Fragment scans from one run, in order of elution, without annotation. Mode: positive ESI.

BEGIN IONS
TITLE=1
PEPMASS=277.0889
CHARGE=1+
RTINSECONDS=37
144.1013 100
160.1319 4
231.1125 4
233.1281 4
259.0694 2
259.1070 19
259.1435 2
260.1263 5
262.1042 3
277.0858 45
END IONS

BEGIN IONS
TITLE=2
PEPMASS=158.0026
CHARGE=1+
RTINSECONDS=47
97.0070 18
106.9914 21
120.0229 2
125.0019 100
130.0074 4
148.0178 5
158.0021 8
END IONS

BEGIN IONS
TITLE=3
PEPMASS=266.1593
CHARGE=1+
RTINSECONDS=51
103.0383 2
147.0304 6
156.0355 6
168.0357 3
175.0437 7
177.0407 3
184.0485 52
193.0537 31
248.0903 7
266.1564 100
END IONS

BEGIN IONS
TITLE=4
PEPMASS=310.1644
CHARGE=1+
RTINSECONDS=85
86.0957 12
247.1079 14
251.1011 11
265.1180 28
266.0997 15
275.0659 10
293.0780 19
293.1120 100
293.1554 32
294.0956 25
END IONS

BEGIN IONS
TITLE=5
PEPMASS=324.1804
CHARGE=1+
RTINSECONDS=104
250.1066 14
262.1075 16
265.1159 13
279.0980 20
279.1346 28
289.0810 16
289.1168 24
307.0916 49
307.1280 100
308.1096 20
END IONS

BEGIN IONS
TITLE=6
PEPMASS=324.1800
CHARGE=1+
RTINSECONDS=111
260.0905 2
274.1275 1
278.0995 3
288.0853 2
288.1238 1
292.1396 3
306.0922 5
306.1408 3
307.1280 2
324.1799 100
END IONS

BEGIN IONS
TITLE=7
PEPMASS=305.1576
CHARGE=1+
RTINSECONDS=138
97.0043 2
111.0199 2
195.0775 2
259.1092 2
259.1434 18
263.1027 2
277.1192 2
287.1032 7
287.1390 3
305.1536 100
END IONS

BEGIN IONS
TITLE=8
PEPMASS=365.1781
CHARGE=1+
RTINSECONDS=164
347.1669 37
348.1714 2
365.1763 100
END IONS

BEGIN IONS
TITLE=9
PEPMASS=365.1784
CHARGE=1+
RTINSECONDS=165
347.1667 36
365.1755 100
END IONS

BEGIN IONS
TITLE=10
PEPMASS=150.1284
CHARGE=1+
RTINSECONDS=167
91.0537 60
119.0851 87
150.1272 100
END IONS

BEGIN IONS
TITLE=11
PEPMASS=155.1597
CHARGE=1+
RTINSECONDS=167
91.0538 17
92.0601 28
109.0644 3
121.0977 74
137.0595 2
155.1587 100
END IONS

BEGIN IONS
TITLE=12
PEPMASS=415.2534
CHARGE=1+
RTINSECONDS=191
52.9600 30
86.0957 35
143.0421 31
146.8367 29
187.8110 36
194.0816 37
285.1913 66
369.1409 36
371.1602 52
397.1381 100
END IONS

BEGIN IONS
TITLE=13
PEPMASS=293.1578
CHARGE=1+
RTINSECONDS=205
105.0332 3
171.1205 77
172.1240 5
262.1070 4
275.1467 5
293.1566 100
END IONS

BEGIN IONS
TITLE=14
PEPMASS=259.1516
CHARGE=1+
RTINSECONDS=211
259.1156 70
259.1507 100
END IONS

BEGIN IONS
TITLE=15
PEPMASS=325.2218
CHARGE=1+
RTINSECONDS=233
69.0502 95
85.0822 91
94.9650 90
119.8437 91
197.2296 100
199.2322 100
217.0059 94
END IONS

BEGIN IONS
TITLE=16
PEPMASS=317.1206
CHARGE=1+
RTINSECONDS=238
317.1212 100
317.1548 19
END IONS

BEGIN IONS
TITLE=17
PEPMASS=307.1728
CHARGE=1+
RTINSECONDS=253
185.1363 100
186.1396 8
307.1729 76
END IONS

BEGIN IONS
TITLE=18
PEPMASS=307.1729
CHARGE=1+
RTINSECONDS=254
185.1360 100
186.1393 8
307.1724 81
END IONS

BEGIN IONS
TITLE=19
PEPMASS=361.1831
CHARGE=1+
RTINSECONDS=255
344.1505 1
361.1819 100
END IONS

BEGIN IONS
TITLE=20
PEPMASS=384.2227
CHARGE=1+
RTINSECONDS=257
54.9127 50
68.9347 53
106.1085 60
109.9682 53
150.0480 61
167.1578 58
325.7179 55
361.1402 100
END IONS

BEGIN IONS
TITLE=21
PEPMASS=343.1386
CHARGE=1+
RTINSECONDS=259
89.0592 32
149.0229 100
269.1162 24
283.1354 34
297.1120 23
297.1497 43
311.1350 20
315.1284 18
325.1128 18
325.1463 35
END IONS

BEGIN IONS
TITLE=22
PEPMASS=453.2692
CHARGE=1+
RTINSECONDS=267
52.9982 38
59.0813 38
75.0064 38
150.0519 38
162.9765 42
183.2103 39
196.0201 40
267.0827 100
421.1455 66
441.1616 40
END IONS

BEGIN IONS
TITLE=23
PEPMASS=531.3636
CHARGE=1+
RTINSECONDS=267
250.1681 2
263.1752 15
279.2076 3
337.2112 19
352.2347 49
355.2580 16
379.2555 2
429.2958 2
455.3108 14
531.3622 100
END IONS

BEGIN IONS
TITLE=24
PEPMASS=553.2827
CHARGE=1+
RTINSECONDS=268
552.3065 34
553.2802 100
END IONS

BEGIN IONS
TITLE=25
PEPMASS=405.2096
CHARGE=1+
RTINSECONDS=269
404.2418 1
405.1695 11
405.2070 21
405.2461 100
END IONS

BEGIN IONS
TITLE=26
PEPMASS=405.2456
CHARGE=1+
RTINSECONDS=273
405.1751 11
405.2452 100
END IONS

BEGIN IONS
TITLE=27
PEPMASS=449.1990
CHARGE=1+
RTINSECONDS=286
449.1977 95
449.2706 100
END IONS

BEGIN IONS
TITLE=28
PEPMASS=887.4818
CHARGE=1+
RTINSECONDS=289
417.2082 10
418.2128 2
435.2188 25
436.2211 5
475.2501 34
476.2539 10
477.2544 2
493.2606 55
494.2640 13
887.4791 100
END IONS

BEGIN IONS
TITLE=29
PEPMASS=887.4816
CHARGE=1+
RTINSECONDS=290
417.2083 11
418.2114 2
435.2187 29
436.2222 6
475.2501 37
476.2541 11
493.2606 56
494.2645 16
495.2672 3
887.4794 100
END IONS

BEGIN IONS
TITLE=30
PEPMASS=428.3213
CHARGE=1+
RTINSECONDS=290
77.9504 41
82.0646 50
144.1597 43
159.1619 37
181.1078 43
221.1367 46
250.1664 100
267.7901 40
353.2386 79
364.1223 75
END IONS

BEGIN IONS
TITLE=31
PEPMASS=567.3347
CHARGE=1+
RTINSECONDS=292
566.3215 42
567.3325 100
END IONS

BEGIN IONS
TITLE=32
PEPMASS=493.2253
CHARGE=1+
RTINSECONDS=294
493.2253 100
493.2941 11
END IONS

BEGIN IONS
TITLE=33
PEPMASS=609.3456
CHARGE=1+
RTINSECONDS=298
375.1990 1
609.3436 100
END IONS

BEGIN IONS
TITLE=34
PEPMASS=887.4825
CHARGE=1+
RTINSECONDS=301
417.2082 19
435.2187 27
436.2233 6
475.2499 31
476.2534 6
493.2603 100
494.2636 27
551.3018 21
552.3059 7
887.4791 54
END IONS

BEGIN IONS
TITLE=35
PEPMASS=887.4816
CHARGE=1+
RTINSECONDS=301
417.2085 20
435.2191 25
436.2220 5
475.2505 31
476.2540 7
493.2609 100
494.2641 28
551.3020 23
552.3057 7
887.4802 52
END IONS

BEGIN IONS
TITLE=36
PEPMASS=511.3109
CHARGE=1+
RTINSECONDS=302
81.0133 32
86.9258 31
139.0757 65
143.8846 30
149.9893 34
155.0703 35
167.0703 100
309.8757 31
344.0358 31
493.1674 87
END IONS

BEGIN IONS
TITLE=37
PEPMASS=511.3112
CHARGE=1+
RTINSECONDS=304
54.9930 41
67.0893 44
103.0798 61
139.0756 45
162.2051 38
167.0717 100
177.0897 43
253.1200 44
279.1384 41
475.2470 87
END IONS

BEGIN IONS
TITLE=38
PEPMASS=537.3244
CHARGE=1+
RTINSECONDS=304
537.2467 100
537.3198 27
END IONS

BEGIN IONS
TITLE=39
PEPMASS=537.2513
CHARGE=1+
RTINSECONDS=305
537.2476 100
537.3209 87
END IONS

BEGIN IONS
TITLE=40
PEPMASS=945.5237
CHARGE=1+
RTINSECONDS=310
435.2192 8
475.2495 25
476.2526 6
493.2599 49
494.2629 12
533.2910 22
534.2929 6
551.3018 22
552.3039 6
945.5200 100
END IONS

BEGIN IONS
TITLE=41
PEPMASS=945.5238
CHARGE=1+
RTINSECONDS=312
435.2184 10
475.2498 24
476.2526 7
493.2601 50
494.2638 13
533.2908 19
534.2947 7
551.3017 22
552.3058 7
945.5200 100
END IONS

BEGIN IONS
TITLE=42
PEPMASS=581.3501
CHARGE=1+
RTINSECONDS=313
581.2723 100
581.3478 32
END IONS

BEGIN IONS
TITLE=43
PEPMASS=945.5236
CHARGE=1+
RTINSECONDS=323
435.2182 10
475.2495 28
476.2527 9
493.2602 65
494.2634 19
533.2916 17
534.2922 6
551.3019 47
552.3046 19
945.5200 100
END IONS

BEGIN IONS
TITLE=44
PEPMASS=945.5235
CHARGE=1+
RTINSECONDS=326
417.2088 10
435.2187 15
475.2501 45
476.2533 13
493.2603 98
494.2639 32
533.2911 24
551.3020 80
552.3054 33
945.5204 100
END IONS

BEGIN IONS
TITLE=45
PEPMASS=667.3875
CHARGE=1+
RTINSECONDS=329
375.1966 1
667.3855 100
END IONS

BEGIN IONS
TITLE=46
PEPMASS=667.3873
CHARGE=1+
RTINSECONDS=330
375.1974 1
667.3856 100
END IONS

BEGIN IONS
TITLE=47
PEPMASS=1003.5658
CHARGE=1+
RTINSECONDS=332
475.2495 11
493.2603 34
494.2656 9
533.2922 29
534.2960 9
551.3022 36
552.3051 15
591.3318 7
609.3459 7
1003.5628 100
END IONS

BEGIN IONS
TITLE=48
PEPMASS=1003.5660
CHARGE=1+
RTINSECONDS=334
475.2460 29
476.2511 23
493.2610 94
494.2648 81
533.2900 59
534.2964 70
551.3002 78
552.3041 100
553.3054 30
592.3318 23
END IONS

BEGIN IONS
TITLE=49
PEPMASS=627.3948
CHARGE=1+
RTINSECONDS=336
94.9406 41
167.0699 100
206.9032 50
258.2674 46
351.0499 43
353.6931 42
470.4639 42
472.1406 43
515.4221 46
576.7643 45
END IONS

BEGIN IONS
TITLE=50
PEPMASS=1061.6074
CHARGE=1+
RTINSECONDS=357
493.2606 24
533.2918 21
534.2969 9
551.3016 48
552.3050 22
591.3340 16
592.3389 9
609.3416 19
610.3475 11
1061.6036 100
END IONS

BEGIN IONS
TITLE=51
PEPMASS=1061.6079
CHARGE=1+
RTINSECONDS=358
493.2609 26
494.2635 10
533.2914 24
534.2954 12
551.3019 45
552.3062 23
591.3317 19
609.3430 21
610.3456 12
1061.6027 100
END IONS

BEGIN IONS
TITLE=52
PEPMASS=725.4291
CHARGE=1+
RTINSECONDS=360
433.2414 1
725.4271 100
END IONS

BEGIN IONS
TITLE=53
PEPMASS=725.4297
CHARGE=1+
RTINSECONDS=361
433.2415 1
725.4272 100
END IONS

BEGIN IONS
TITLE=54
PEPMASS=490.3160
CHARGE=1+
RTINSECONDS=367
110.0959 36
333.1429 3
365.1694 7
416.3149 15
472.3041 56
490.3111 100
END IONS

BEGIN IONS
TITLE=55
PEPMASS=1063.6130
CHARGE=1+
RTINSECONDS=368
493.2589 7
494.2657 7
533.2942 6
534.2969 8
551.3026 13
552.3053 13
553.3092 13
610.3399 7
611.3483 8
1063.6101 100
END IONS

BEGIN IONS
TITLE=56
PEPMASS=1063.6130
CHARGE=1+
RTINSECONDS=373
493.2594 9
494.2620 8
534.2962 10
551.3003 19
552.3035 20
553.3073 18
609.3376 11
610.3463 16
611.3441 17
1063.6100 100
END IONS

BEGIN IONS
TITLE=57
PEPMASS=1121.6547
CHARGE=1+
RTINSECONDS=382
493.2592 6
534.2918 6
551.2990 14
552.3043 15
553.3065 9
592.3391 9
609.3395 9
610.3438 10
611.3503 10
1121.6506 100
END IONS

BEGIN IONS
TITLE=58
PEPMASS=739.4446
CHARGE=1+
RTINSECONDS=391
739.4430 100
739.5556 4
739.6076 3
END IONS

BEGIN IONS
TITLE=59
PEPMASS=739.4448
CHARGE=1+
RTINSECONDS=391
739.4427 100
END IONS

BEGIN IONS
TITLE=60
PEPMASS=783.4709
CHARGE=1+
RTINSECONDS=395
491.2802 1
783.4689 100
END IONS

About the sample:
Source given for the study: environmental samples
Acquired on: LTQ Orbitrap Elite
Material: seawater or river water
Site: Border Field
Latitude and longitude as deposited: 32.54 N, 117.13 W
Extract: PPL solid-phase extraction
Setting: surf zone
Method: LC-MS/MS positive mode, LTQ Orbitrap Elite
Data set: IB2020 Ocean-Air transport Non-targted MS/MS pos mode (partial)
